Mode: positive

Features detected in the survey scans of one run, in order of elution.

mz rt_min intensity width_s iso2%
110.526 13.13 6.3e0 5 -
186.972 13.14 3.2e1 6 -
101.075 13.14 1.7e1 9 -
313.891 13.14 9.1e0 4 -
101.012 13.14 9.1e0 3 -
158.961 13.15 2.3e1 2 -
101.513 13.16 1.0e1 8 -
165.988 13.17 2.4e1 5 -
279.185 13.17 1.2e1 4 -
158.964 13.18 2.9e1 4 -
158.002 13.18 1.9e1 4 -
243.878 13.20 2.6e1 4 -
140.995 13.21 3.6e1 27 -
138.976 13.21 1.2e1 5 -
184.984 13.22 6.2e1 18 -
241.875 13.23 2.3e1 4 -
457.204 13.23 2.1e1 5 -
117.965 13.23 1.4e1 10 -
149.018 13.24 1.1e1 5 -
749.337 13.24 6.1e0 4 -
113.967 13.25 2.8e1 20 -
263.224 13.25 1.2e1 6 -
157.999 13.25 1.1e1 9 -
417.220 13.26 3.1e1 4 -
101.073 13.26 1.8e1 4 -
491.134 13.26 1.7e1 6 -
101.510 13.26 1.4e1 6 -
100.960 13.27 9.5e0 4 -
243.875 13.28 2.9e1 3 -
115.970 13.28 2.7e1 8 -
101.013 13.28 8.6e0 5 -
165.984 13.28 2.7e1 10 -
223.979 13.29 2.7e1 12 -
435.228 13.29 2.0e1 9 -
130.013 13.30 9.1e0 5 -
245.870 13.31 1.2e1 5 -
153.961 13.32 1.2e1 3 -
338.258 13.33 1.8e1 5 -
571.433 13.34 1.3e1 5 -
457.200 13.34 1.3e1 7 -
100.015 13.35 1.7e1 12 -
100.959 13.36 8.0e0 3 -
141.981 13.37 4.6e1 3 -
130.970 13.37 1.2e1 5 -
145.953 13.39 2.6e1 4 -
158.002 13.39 1.1e1 5 -
154.963 13.40 1.5e1 8 -
126.964 13.40 6.8e0 4 -
141.984 13.41 3.7e1 5 -
182.959 13.42 3.3e1 3 -
417.215 13.42 3.1e1 5 -
143.958 13.43 4.4e1 6 -
101.075 13.43 2.0e1 8 -
336.306 13.43 1.2e1 5 -
101.068 13.44 1.3e1 4 -
178.990 13.44 8.1e0 4 -
124.961 13.44 7.1e0 6 -
145.957 13.45 2.0e1 3 -
186.972 13.46 2.9e1 6 -
141.957 13.46 2.4e1 8 -
113.521 13.46 8.1e0 7 -
184.982 13.47 5.7e1 15 -
111.122 13.47 1.2e1 10 -
140.998 13.48 3.4e1 6 -
158.961 13.49 2.1e1 6 -
245.869 13.50 1.2e1 6 -
149.025 13.50 8.8e0 4 -
224.993 13.50 7.1e0 2 -
473.229 13.50 6.5e0 5 -
144.980 13.50 1.7e1 7 -
313.893 13.51 1.6e1 3 -
165.986 13.51 1.4e1 5 -
125.974 13.51 8.1e0 4 -
337.259 13.52 3.0e1 12 -
537.154 13.52 2.6e1 3 -
158.003 13.52 1.4e1 5 -
302.964 13.53 5.6e1 3 -
417.203 13.53 1.2e1 4 -
685.072 13.55 2.1e1 4 -
100.015 13.55 1.8e1 2 -
124.962 13.55 7.0e0 3 -
536.147 13.56 3.0e1 4 -
100.958 13.56 8.1e0 7 -
639.066 13.56 2.3e1 5 -
291.094 13.56 1.9e1 9 -
711.152 13.57 2.6e1 6 -
607.132 13.57 1.4e1 3 -
512.183 13.57 1.4e1 2 -
511.696 13.57 1.4e1 6 -
540.149 13.58 4.3e1 5 -
578.151 13.58 2.6e1 13 -
300.962 13.58 2.1e1 8 -
158.965 13.58 2.1e1 4 -
1021.365 13.59 3.3e1 7 -
243.872 13.59 2.9e1 4 -
987.414 13.59 2.8e1 8 -
117.968 13.59 1.2e1 4 -
684.081 13.59 9.1e0 5 -
154.991 13.59 6.1e0 4 -
115.964 13.60 2.4e1 6 -
